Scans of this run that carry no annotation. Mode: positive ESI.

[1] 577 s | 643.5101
s (> 33 %) | 177.088 193.120 337.234
m (8–33 %) | 338.236 497.379
w (≤ 8 %) | 178.091 179.104 191.102 194.122 265.176 498.386

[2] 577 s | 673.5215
s (> 33 %) | 177.089
m (8–33 %) | 165.090 193.119 265.176 337.234
w (≤ 8 %) | 95.087 122.105 178.093 181.121 203.183 250.148 266.181 338.231 425.324 426.336 497.374 498.385 670.509

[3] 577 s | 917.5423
s (> 33 %) | 520.245 593.268 745.354 746.361 917.540
m (8–33 %) | 492.254 519.237 533.246 548.272 575.261 591.258 592.258 594.287 606.288 883.546 884.534 885.512 901.546

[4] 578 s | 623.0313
s (> 33 %) | 540.003 623.033
m (8–33 %) | 331.953 351.957 393.970 413.980 415.977 455.984 475.997 477.988 541.009 558.014
w (≤ 8 %) | 125.993 211.093 287.946 289.939 457.985 478.983

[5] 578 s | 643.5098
s (> 33 %) | 177.088 193.118
m (8–33 %) | 209.153 337.238 497.377
w (≤ 8 %) | 111.081 139.108 177.161 178.093 194.124 265.179 266.192 338.236 353.260 411.321 411.356 498.393 643.510

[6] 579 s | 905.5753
s (> 33 %) | 567.259 626.274 627.278 628.282 903.559 905.572
m (8–33 %) | 568.262 593.268 594.273 885.547 886.549 902.538
w (≤ 8 %) | 592.267 609.265 629.286 825.526 887.547 901.531

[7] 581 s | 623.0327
s (> 33 %) | 477.990 540.002 623.032
m (8–33 %) | 204.972 329.958 331.950 351.961 393.975 395.965 413.972 415.971 416.971 433.991 456.000 457.982 475.990 541.007 558.019

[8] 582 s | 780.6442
s (> 33 %) | 391.258 521.396
m (8–33 %) | 251.136 279.133 297.142 392.259 409.267 522.392 651.527 735.583
w (≤ 8 %) | 347.234 353.211 393.269 410.273 523.399 539.396 623.468 736.591

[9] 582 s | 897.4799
s (> 33 %) | 539.240 540.246 563.227 615.261 619.284
m (8–33 %) | 149.060 163.114 362.160 380.160 533.259 541.239 541.277 548.277 564.238 593.272 616.257 620.295 675.349

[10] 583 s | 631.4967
s (> 33 %) | 474.314 530.379
m (8–33 %) | 418.255 475.316 476.321 531.379 586.438 587.437
w (≤ 8 %) | 148.125 168.113 186.129 205.193 334.235 362.187 459.321 520.353 533.388 629.554

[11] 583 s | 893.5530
s (> 33 %) | 539.240 540.244
m (8–33 %) | 615.259 893.555
w (≤ 8 %) | 362.161 380.172 538.231 541.251 583.224 614.249 616.258 617.274

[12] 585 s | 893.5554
s (> 33 %) | 539.241
m (8–33 %) | 540.243 615.256 893.555
w (≤ 8 %) | 362.162 380.171 541.245 583.234 614.246 616.262

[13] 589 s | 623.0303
s (> 33 %) | 477.993 540.006 623.033
m (8–33 %) | 181.122 393.972 405.370 406.371 413.976 415.973 433.367 455.987 457.975 475.993 540.999 558.014
w (≤ 8 %) | 247.930 331.952 387.365

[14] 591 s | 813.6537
s (> 33 %) | 350.199 368.207 424.267 480.333 481.337 554.399
m (8–33 %) | 210.077 238.065 294.134 312.141 321.095 351.204 396.280 425.268 442.285 498.353 555.404 610.466

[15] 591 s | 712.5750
s (> 33 %) | 239.054
m (8–33 %) | 149.059 149.136 221.044 257.066 295.120 313.128
w (≤ 8 %) | 105.069 125.099 161.133 177.052 193.050 195.066 203.177 205.152 240.060 253.108 453.322

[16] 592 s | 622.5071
s (> 33 %) | 405.367 477.991 540.006
m (8–33 %) | 97.100 125.058 168.005 289.937 331.954 333.957 351.958 393.971 406.384 413.976 415.972 434.371 455.984 541.012 558.021

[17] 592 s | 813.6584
s (> 33 %) | 350.197 424.272 480.332 554.405
m (8–33 %) | 210.077 238.072 266.141 294.134 336.143 351.202 368.202 396.277 425.269 442.277 481.340 498.338 555.410 610.470

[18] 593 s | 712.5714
s (> 33 %) | 239.054
m (8–33 %) | 149.061 177.054 191.177 193.048 195.065 221.042 240.057 241.069 257.065 313.134
w (≤ 8 %) | 135.119 175.146 243.206 293.221 295.114 297.131 437.337

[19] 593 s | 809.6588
s (> 33 %) | 290.136 336.144 424.269
m (8–33 %) | 169.048 244.138 246.148 291.144 316.116 318.137 335.130 337.154 350.200 354.148 392.212 396.267 442.273 554.403 809.661

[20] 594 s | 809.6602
s (> 33 %) | 246.150 336.144
m (8–33 %) | 169.049 244.133 245.148 262.152 290.138 292.151 308.152 318.135 334.131 337.147 354.144 392.206 424.274
w (≤ 8 %) | 247.161 273.149 579.436

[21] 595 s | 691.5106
s (> 33 %) | 691.512
m (8–33 %) | 467.263 579.396 580.397 689.491
w (≤ 8 %) | 192.174 201.171 225.109 249.138 259.076 287.208 329.129 411.288 503.293 505.309 577.372 688.566 689.621

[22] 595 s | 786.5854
s (> 33 %) | 786.582
m (8–33 %) | 411.370 562.337 674.453 784.571
w (≤ 8 %) | 107.053 150.136 159.108 186.111 233.190 245.232 251.189 278.281 437.342 675.474 680.550 722.579 724.523

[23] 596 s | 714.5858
s (> 33 %) | 221.045 239.057 241.071
m (8–33 %) | 151.073 169.045 195.061 197.079 222.051 223.058 242.072 297.131 315.140 405.349
w (≤ 8 %) | 169.090 198.083 203.176 213.082 215.176

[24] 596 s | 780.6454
s (> 33 %) | 391.258 409.267 521.394
m (8–33 %) | 251.140 279.135 297.146 336.146 392.263 410.275 522.400 651.531 735.590 736.593
w (≤ 8 %) | 363.258 539.411 605.454 623.461 652.525

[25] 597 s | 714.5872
s (> 33 %) | 221.044 239.053 241.071
m (8–33 %) | 107.085 169.051 169.084 179.031 191.181 195.064 197.082 223.059 240.055 295.117 297.133 314.133 405.352 423.374 712.595

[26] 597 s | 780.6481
s (> 33 %) | 391.257 409.271 521.391
m (8–33 %) | 114.090 173.159 246.154 279.135 290.140 336.142 337.147 392.262 438.342 522.394 623.456 651.525 735.583 736.584 777.591

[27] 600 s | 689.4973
s (> 33 %) | 673.548 689.492
m (8–33 %) | 109.104 241.068 465.247 577.365 578.369 674.551
w (≤ 8 %) | 147.115 177.060 213.159 243.211 289.179 353.116 460.314 559.430 560.381 647.513

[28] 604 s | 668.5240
s (> 33 %) | 605.457 606.459 623.471
m (8–33 %) | 163.111 313.179 339.159 539.373 579.480 607.462 624.465
w (≤ 8 %) | 285.184 311.170 340.165 357.167 521.363 540.370 577.461 587.443

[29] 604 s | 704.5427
s (> 33 %) | 190.122 286.145 304.155 322.164 350.160 434.289 704.540
m (8–33 %) | 245.118 276.163 281.144 287.144 305.153 323.167 435.292 462.288 463.284 480.291 546.414

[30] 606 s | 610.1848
s (> 33 %) | 239.095 285.009 299.062 355.070
m (8–33 %) | 167.053 175.148 221.084 240.093 267.003 281.051 300.062 301.060 303.022 344.976 356.069 357.070 418.997 421.350

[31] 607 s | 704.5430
s (> 33 %) | 286.144 304.155 322.166 350.159 434.292 462.287
m (8–33 %) | 190.121 245.117 258.150 263.124 276.157 287.145 305.161 323.167 351.168 435.297 463.295 480.298

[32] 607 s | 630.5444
s (> 33 %) | 191.179 405.350 423.362
m (8–33 %) | 109.102 199.147 203.180 213.168 215.177 217.159 219.172 267.206 285.218 295.244 297.257 337.288 406.349 424.363 461.345

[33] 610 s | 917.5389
s (> 33 %) | 621.235 622.240 639.238 691.310 692.318
m (8–33 %) | 561.214 591.257 593.272 608.255 609.268 635.281 640.251 673.300 674.305 679.314 901.544 903.563 917.549

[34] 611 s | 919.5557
s (> 33 %) | 621.232 673.305 691.311 692.315 919.555
m (8–33 %) | 561.212 591.257 593.272 594.279 608.254 609.270 622.236 639.242 674.301 693.322 901.542 902.553 903.558

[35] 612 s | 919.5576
s (> 33 %) | 691.312 692.315 919.554
m (8–33 %) | 591.258 592.262 593.273 594.279 608.263 609.266 635.285 673.304 674.298 679.309 690.303 901.544 902.543 903.560 917.550

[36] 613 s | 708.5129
s (> 33 %) | 495.267 496.270 551.330 552.336 607.392 663.451
m (8–33 %) | 423.359 439.196 440.204 608.395 609.402 664.457
w (≤ 8 %) | 351.166 383.137 437.336 553.344 665.459 705.546

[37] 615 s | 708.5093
s (> 33 %) | 495.268 551.331 552.334 607.394 663.457
m (8–33 %) | 439.207 496.272 608.397 664.460
w (≤ 8 %) | 383.142 440.207 497.277 553.338 609.400 665.466

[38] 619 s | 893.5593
s (> 33 %) | 539.242
m (8–33 %) | 540.243 541.247 615.258 616.268 889.557 893.553
w (≤ 8 %) | 247.094 538.223 594.261 595.261 595.295 596.299 614.258 616.205 829.532 890.532 890.569

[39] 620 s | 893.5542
s (> 33 %) | 539.241 615.258
m (8–33 %) | 540.246 541.247 616.271 893.559
w (≤ 8 %) | 542.238 555.234 583.232 594.278 596.268 614.257 617.258 830.531 889.557 890.558 891.551

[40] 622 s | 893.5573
s (> 33 %) | 539.240 540.243
m (8–33 %) | 541.247 615.257 616.261 893.557
w (≤ 8 %) | 583.231 593.280 610.277 611.271 614.244 889.564 890.559 891.561

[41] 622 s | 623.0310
s (> 33 %) | 475.991 477.989 540.006 623.035
m (8–33 %) | 172.087 290.013 311.945 329.965 331.961 351.969 373.959 393.979 413.972 415.974 455.992 457.982 541.010 558.019

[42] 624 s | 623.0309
s (> 33 %) | 331.957 393.970 475.993 477.991 540.005 623.035
m (8–33 %) | 125.987 288.939 290.923 309.953 333.953 351.962 354.946 371.973 415.968 455.994 457.986 558.036

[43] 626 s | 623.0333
s (> 33 %) | 477.988 540.007 623.032
m (8–33 %) | 168.001 245.940 265.944 292.927 351.965 393.973 413.982 415.965 455.990 457.982 541.008 558.016
w (≤ 8 %) | 267.932 289.945 290.936

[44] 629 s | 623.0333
s (> 33 %) | 476.000 477.997 540.008 558.016 623.030
m (8–33 %) | 125.995 267.939 289.944 329.962 331.957 351.964 353.960 354.934 393.964 415.976 455.978 457.986 476.994

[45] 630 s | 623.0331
s (> 33 %) | 476.001 477.985 540.004 623.032
m (8–33 %) | 100.993 123.083 165.122 287.954 290.924 331.958 351.958 353.944 393.968 413.977 455.993 457.978 541.005 558.029

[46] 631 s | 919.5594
s (> 33 %) | 563.268 578.289 622.279 919.553
m (8–33 %) | 477.261 518.236 535.232 535.270 536.244 564.272 579.283 591.262 604.270 623.280 639.280 651.279 901.550 902.559

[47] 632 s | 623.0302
s (> 33 %) | 393.973 477.989 540.007 623.035
m (8–33 %) | 187.964 287.944 331.955 351.967 353.950 371.979 395.971 415.969 455.992 457.983 475.994 541.004 558.006 621.500

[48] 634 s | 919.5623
s (> 33 %) | 579.263 607.260 622.278 639.279 640.284 885.547 886.562 917.579 919.564
m (8–33 %) | 477.255 521.241 536.235 563.261 565.248 578.291 608.259 609.274 887.566

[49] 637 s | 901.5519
s (> 33 %) | 883.543 884.546 901.554
m (8–33 %) | 460.233 473.232 515.239 550.265 558.229 564.233 591.268 592.266 593.276 607.266 625.256 823.511 824.511 851.515 885.566

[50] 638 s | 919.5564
s (> 33 %) | 591.259 592.259
m (8–33 %) | 531.239 565.241 579.265 593.262 607.254 639.286 640.284 659.284 677.298 678.293 885.560 917.574 919.552
w (≤ 8 %) | 503.240 608.262 843.540

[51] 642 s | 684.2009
s (> 33 %) | 167.052 225.041 239.093 355.074 359.029 429.095
m (8–33 %) | 149.048 226.046 281.053 285.008 299.058 300.053 341.026 360.025 361.025 373.081 419.001 430.088

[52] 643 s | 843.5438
s (> 33 %) | 503.237 565.244 566.246
m (8–33 %) | 504.249 522.259 567.240 843.542
w (≤ 8 %) | 125.102 155.101 177.126 188.132 401.232 469.452 505.411 520.259 521.249 550.405

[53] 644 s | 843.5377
s (> 33 %) | 503.248 565.244
m (8–33 %) | 504.247 521.253 566.248
w (≤ 8 %) | 125.134 156.098 219.044 477.283 492.219 505.257 521.347 522.263 564.253 567.251 763.663 773.596 843.539

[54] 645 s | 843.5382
s (> 33 %) | 503.244 565.245 566.250
m (8–33 %) | 504.244 521.251 522.255
w (≤ 8 %) | 149.092 335.239 477.274 491.216 492.209 505.252 547.225 564.235 567.258 568.241 585.418 787.627

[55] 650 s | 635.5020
s (> 33 %) | 617.491 618.495 635.498
m (8–33 %) | 310.301 619.493
w (≤ 8 %) | 160.122 191.178 255.237 257.240 277.131 293.280 353.182 421.357 587.431 620.496 633.487 633.561

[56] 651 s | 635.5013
s (> 33 %) | 617.487 618.490 635.497
m (8–33 %) | 421.345 619.489
w (≤ 8 %) | 109.023 109.106 119.090 179.104 205.159 229.190 291.153 297.142 310.302 328.314 361.274 445.328 587.506

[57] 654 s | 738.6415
s (> 33 %) | 423.360
m (8–33 %) | 173.132 191.179 239.053 424.359 425.366
w (≤ 8 %) | 147.120 149.057 163.149 205.157 217.190 219.102 257.068 271.223 301.214 735.471 736.629 738.642

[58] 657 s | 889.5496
s (> 33 %) | 593.239 594.244 611.251
m (8–33 %) | 533.220 561.214 592.265 610.250 612.253 887.563
w (≤ 8 %) | 534.219 551.233 575.266 595.250 609.224 609.266 613.252 886.540 889.538

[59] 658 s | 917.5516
s (> 33 %) | 552.239 621.233 639.246 640.243
m (8–33 %) | 518.233 547.240 553.248 579.222 580.227 595.253 596.251 606.255 607.260 622.234 899.529 899.559 902.548 917.549

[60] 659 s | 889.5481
s (> 33 %) | 593.243 594.247 611.251
m (8–33 %) | 533.220 551.230 561.210 595.243 610.249 612.250 885.553 886.549 887.551 889.556
w (≤ 8 %) | 547.270 575.270 592.278 608.270 613.267

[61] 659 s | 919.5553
s (> 33 %) | 503.241 639.240 919.557
m (8–33 %) | 517.218 535.243 537.244 552.232 553.234 579.216 580.212 607.252 620.221 621.246 640.244 832.565 899.537 901.548 902.541

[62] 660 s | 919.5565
s (> 33 %) | 919.563
m (8–33 %) | 503.242 565.244 623.254 625.264 639.245 641.254 901.551 902.562
w (≤ 8 %) | 492.230 504.247 552.243 607.252 621.227 815.542 816.557 832.553 875.576

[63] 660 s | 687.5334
s (> 33 %) | 459.323 687.531
m (8–33 %) | 460.327 461.332
w (≤ 8 %) | 131.087 131.101 175.149 287.183 398.392 409.342 460.450 477.327 561.375 684.581 685.432

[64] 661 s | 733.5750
s (> 33 %) | 293.210
m (8–33 %) | 715.563 716.576
w (≤ 8 %) | 125.099 175.134 191.184 205.193 232.208 251.203 269.215 274.202 294.213 295.215 359.259 483.388 731.380 731.566 733.575

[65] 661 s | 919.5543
s (> 33 %) | 919.559
m (8–33 %) | 503.248 538.258 563.225 565.244 607.258 623.248 624.256 625.273 641.256 642.268 832.554 859.540 901.554 902.556
w (≤ 8 %) | 536.239 580.256 815.544

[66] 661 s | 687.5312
s (> 33 %) | 459.325
m (8–33 %) | 460.330 461.328
w (≤ 8 %) | 95.077 135.114 147.117 177.094 177.161 229.192 283.147 283.291 320.141 341.166 341.284 459.278

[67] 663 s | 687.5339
s (> 33 %) | 459.322 687.530
m (8–33 %) | 109.103 233.129 411.323 460.337 461.341
w (≤ 8 %) | 125.088 204.144 213.121 240.186 268.195 300.288 306.247 349.199 439.354 575.343 684.434

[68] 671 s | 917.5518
s (> 33 %) | 639.246 640.245
m (8–33 %) | 547.235 606.240 607.250 608.252 621.233 622.245 623.247 643.233 917.548
w (≤ 8 %) | 124.086 136.078 548.236 603.221 609.291 643.168 644.212

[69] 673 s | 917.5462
s (> 33 %) | 621.238 639.245
m (8–33 %) | 622.237 640.248 641.260 917.557
w (≤ 8 %) | 538.273 547.230 548.246 588.186 603.234 605.243 606.249 608.254 623.240 638.247 899.527 901.559

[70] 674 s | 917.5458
s (> 33 %) | 621.240 639.242 640.243
m (8–33 %) | 622.216 622.255 623.255 641.256 917.540
w (≤ 8 %) | 201.130 235.108 517.219 899.563 914.782

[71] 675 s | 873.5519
s (> 33 %) | 535.232 595.254 596.259 873.551
m (8–33 %) | 536.233 594.249
w (≤ 8 %) | 209.160 323.208 492.229 503.239 504.247 537.246 592.271 593.275 595.143 597.250 597.270 845.565

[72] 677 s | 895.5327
s (> 33 %) | 541.217 542.227 617.237
m (8–33 %) | 543.221 585.217 618.235 891.571 895.540
w (≤ 8 %) | 135.972 219.131 331.131 557.214 675.347 681.445 819.465 892.582

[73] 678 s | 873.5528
s (> 33 %) | 535.235 595.255 596.255 873.553
m (8–33 %) | 536.235 594.246 597.261
w (≤ 8 %) | 537.235 567.270 593.267 871.570

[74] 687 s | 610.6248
s (> 33 %) | 282.279 299.304 310.309
m (8–33 %) | 281.296 283.280 309.324 311.309 327.334 565.570
w (≤ 8 %) | 284.283 300.308 328.334 566.567

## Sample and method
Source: Atta texana
MS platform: maXis
Material: fungus garden
Setting: fungus garden layer D
Extract: dichloromethane-methanol (2:1)
Method: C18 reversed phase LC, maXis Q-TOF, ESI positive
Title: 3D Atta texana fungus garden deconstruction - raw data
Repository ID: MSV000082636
